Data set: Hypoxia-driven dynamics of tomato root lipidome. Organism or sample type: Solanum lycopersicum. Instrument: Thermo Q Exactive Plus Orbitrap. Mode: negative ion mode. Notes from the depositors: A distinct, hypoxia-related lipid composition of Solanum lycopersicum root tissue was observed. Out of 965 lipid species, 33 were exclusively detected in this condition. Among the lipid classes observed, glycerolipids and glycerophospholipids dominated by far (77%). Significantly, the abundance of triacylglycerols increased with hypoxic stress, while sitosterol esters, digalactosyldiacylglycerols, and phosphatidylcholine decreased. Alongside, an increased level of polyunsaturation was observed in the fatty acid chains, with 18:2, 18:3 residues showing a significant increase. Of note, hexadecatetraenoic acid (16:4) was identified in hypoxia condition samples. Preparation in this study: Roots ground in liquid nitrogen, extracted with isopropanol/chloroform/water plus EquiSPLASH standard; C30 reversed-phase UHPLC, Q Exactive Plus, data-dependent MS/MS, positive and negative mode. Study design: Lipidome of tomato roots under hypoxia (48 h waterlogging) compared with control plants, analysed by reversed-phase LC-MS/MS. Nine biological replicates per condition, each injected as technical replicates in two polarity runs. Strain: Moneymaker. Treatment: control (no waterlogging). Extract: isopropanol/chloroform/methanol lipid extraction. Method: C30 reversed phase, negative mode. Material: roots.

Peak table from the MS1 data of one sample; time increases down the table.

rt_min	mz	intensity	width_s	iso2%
28.51	268.8756	1.3e5	118	-
28.51	272.0195	1.3e5	311	-
28.51	246.8523	1.1e5	135	-
28.53	319.8727	3.1e5	140	-
28.53	112.9447	1.9e5	7	-
28.58	112.9896	7.7e4	42	-
28.64	117.9350	4.7e5	30	-
28.66	241.8563	4.1e5	103	-
28.66	167.8332	7.2e4	17	-
28.69	112.9803	1.8e5	45	-
28.71	296.8931	7.0e4	87	-
28.73	243.8992	1.3e5	7	-
28.73	113.0218	1.1e5	30	-
28.73	217.8778	7.0e4	35	-
28.80	243.8534	2.7e5	92	-
28.80	163.8393	2.4e5	22	-
28.80	243.9529	2.3e5	19	-
28.80	224.8799	1.6e5	69	-
28.80	188.8871	7.9e4	91	-
28.80	270.8701	6.5e4	114	-
28.82	165.8364	2.5e5	18	-
28.82	154.9725	2.5e5	141	-
28.82	190.8585	2.5e5	38	-
28.82	234.9236	2.3e5	88	-
28.82	170.8323	1.9e5	113	-
28.82	192.8558	1.5e5	109	-
28.82	168.8353	1.4e5	52	-
28.82	214.9087	1.1e5	155	-
28.82	172.8293	1.1e5	21	-
28.82	170.9433	9.9e4	40	-
28.82	281.8982	7.7e4	67	-
28.82	285.0316	7.4e4	81	-
28.85	116.9197	4.0e5	9	-
28.88	103.0386	1.7e5	162	-
28.98	113.0239	1.4e5	10	-
29.06	397.8888	1.1e5	142	-
29.06	455.8477	9.3e4	69	-
29.09	348.8857	1.7e5	117	-
29.13	112.9805	1.8e5	26	-
29.21	117.9350	4.0e5	11	-
29.21	112.9805	1.8e5	38	-
29.34	117.9349	3.8e5	6	-
29.45	117.9350	4.2e5	24	-
29.55	112.9800	1.9e5	22	-
29.58	112.9457	1.8e5	29	-
29.62	113.0236	2.0e5	10	-
29.62	112.9802	1.8e5	27	-
29.69	113.0225	2.2e5	8	-
29.69	286.8653	1.8e5	557	-
29.69	335.8561	9.7e4	81	-
29.69	231.8845	6.7e4	94	-
29.70	228.9054	4.6e5	195	-
29.70	290.8657	4.4e5	579	-
29.70	136.8904	3.5e5	276	-
29.70	288.8649	3.1e5	540	-
29.70	287.8661	3.1e5	541	-
29.70	284.8670	2.7e5	538	-
29.70	336.8556	1.9e5	138	-
29.70	334.8548	1.5e5	92	-
29.70	135.8936	1.4e5	117	-
29.70	333.8560	1.3e5	116	-
29.70	150.8884	1.3e5	99	-
29.70	137.0232	9.8e4	681	-
29.70	132.8990	6.6e4	107	-
29.70	332.8550	6.5e4	118	-
29.73	292.8678	2.0e5	536	-
29.78	113.0235	2.1e5	11	-
29.91	117.9350	3.9e5	29	-
29.91	211.8456	7.8e4	109	-
29.96	338.8577	8.0e4	110	-
29.99	113.0225	2.0e5	9	-
29.99	112.9805	1.7e5	26	-
30.03	182.8559	7.0e4	130	-
30.06	289.8663	1.8e5	570	-
30.06	330.8570	1.1e5	131	-
30.08	112.9455	1.9e5	7	-
30.08	112.9804	1.8e5	27	-
30.17	179.8595	7.3e4	140	-
30.23	175.9804	7.9e4	148	-
30.27	208.8482	4.1e5	171	-
30.27	177.8591	1.2e5	144	-
30.31	174.8601	1.2e5	142	-
30.34	210.8484	5.2e5	171	-
30.34	214.8510	3.5e5	175	-
30.34	216.8480	1.2e5	148	-
30.41	178.8582	1.1e5	156	-
30.43	214.8459	2.5e5	172	-
30.43	113.0228	2.3e5	18	-
30.43	179.8396	1.4e5	102	-
30.46	180.8587	1.8e5	168	-
30.49	117.9350	3.8e5	15	-
30.49	112.9803	2.0e5	30	-
30.51	209.8493	5.4e5	173	-
30.54	211.8502	2.8e5	165	-
30.54	138.0184	1.9e5	147	-
30.54	193.8149	1.3e5	73	-
30.54	213.8466	1.1e5	154	-
30.54	160.8409	7.6e4	70	-
30.54	182.8606	7.5e4	130	-
30.54	165.0183	6.8e4	221	-
30.56	206.8502	4.9e5	174	-
30.56	201.8014	2.1e5	79	-
30.58	243.7551	6.6e4	86	-
30.61	112.9457	2.0e5	11	-
30.64	321.8142	2.0e5	154	-
30.64	181.8367	1.4e5	86	-
30.64	162.8380	6.5e4	66	-
30.66	113.0238	2.0e5	12	-
30.71	319.8172	2.1e5	131	-
30.71	112.9802	2.1e5	19	-
30.75	113.0225	2.2e5	13	-
30.77	176.8582	7.7e4	151	-
30.79	241.7578	1.1e5	73	-
30.79	367.9065	1.0e5	199	-
30.81	112.9450	2.1e5	18	-
30.84	227.9814	2.2e5	658	-
30.86	299.9191	2.4e5	261	-
30.88	323.8113	7.3e4	112	-
30.88	277.8213	7.1e4	128	-
30.94	112.9803	2.1e5	27	-
31.06	117.9350	3.9e5	7	-
31.13	112.9803	2.3e5	40	-
31.13	122.0233	6.2e4	581	-
31.15	232.9863	1.4e5	316	-
31.18	113.0222	2.0e5	7	-
31.18	121.0281	1.3e5	808	-
31.21	275.8242	2.1e5	117	-
31.23	273.8273	2.2e5	145	-
31.23	119.1064	1.2e5	632	-
31.36	112.9445	1.6e5	8	-
31.44	112.9806	2.1e5	29	-
31.46	112.9453	2.1e5	15	-
31.51	300.0676	1.1e5	499	-
31.53	113.0221	1.9e5	9	-
31.54	117.9350	4.2e5	40	-
31.54	116.9197	3.7e5	6	-
31.56	112.9804	2.1e5	25	-
31.66	112.9805	2.0e5	22	-
31.71	116.9198	3.5e5	5	-
31.80	113.0227	2.4e5	18	-
31.80	112.9465	1.4e5	9	-
31.81	112.9800	2.0e5	20	-
31.83	117.9350	4.6e5	8	-
31.85	162.0186	8.8e4	925	-
31.89	112.9447	2.0e5	11	-
31.97	117.9350	4.5e5	6	-
32.00	116.9198	3.6e5	5	-
32.02	113.0234	2.1e5	3	-
32.04	138.0184	1.9e5	272	-
32.09	113.0227	2.5e5	4	-
32.13	258.8757	6.5e4	189	-
32.18	112.9459	2.0e5	20	-
32.22	113.0227	2.3e5	12	-
32.26	113.0240	1.5e5	5	-
32.28	112.9802	2.2e5	21	-
32.31	112.9806	2.0e5	20	-
32.36	112.9448	2.1e5	14	-
32.37	112.9807	2.2e5	5	-
32.39	116.9197	3.8e5	4	-
32.46	117.9350	4.4e5	26	-
32.46	113.0228	2.5e5	16	-
32.48	368.9614	6.2e4	327	-
32.53	112.9462	2.0e5	14	-
32.54	101.9323	1.2e5	177	-
32.62	112.9804	2.1e5	16	-
32.75	117.9349	4.4e5	15	-
32.83	112.9801	2.1e5	23	-
32.85	150.8884	1.1e5	88	-
32.88	117.9349	4.5e5	7	-
32.88	113.0230	2.6e5	18	-
32.90	160.9173	2.8e5	499	-
32.90	160.8916	6.3e4	42	-
32.99	117.9350	4.4e5	8	-
33.01	116.9197	3.6e5	4	-
33.01	112.9803	2.2e5	20	-
33.10	112.9803	2.0e5	17	-
33.12	103.0386	1.8e5	363	-
33.12	112.9807	1.5e5	8	-
33.18	113.0237	1.9e5	9	-
33.23	160.8915	6.6e4	24	-
33.24	116.9195	4.7e5	8	-
33.24	112.9798	2.2e5	6	-
33.26	117.9350	4.7e5	16	-
33.30	100.9245	1.6e5	130	-
33.35	116.9196	4.1e5	10	-
33.39	113.0226	2.3e5	8	-
33.39	112.9446	2.1e5	17	-
33.39	528.8742	6.5e4	290	-
33.41	117.9349	4.3e5	4	-
33.41	112.9801	2.1e5	17	-
33.46	112.9883	2.2e5	380	-
33.49	112.9806	1.8e5	12	-
33.51	113.0229	2.5e5	9	-
33.54	117.9349	4.9e5	10	-
33.60	112.9874	1.9e5	29	-
33.62	116.9195	4.4e5	24	-
33.62	112.9800	2.1e5	26	-
33.65	117.9349	4.6e5	5	-
33.71	112.9806	2.1e5	27	-
33.76	113.0229	2.5e5	11	-
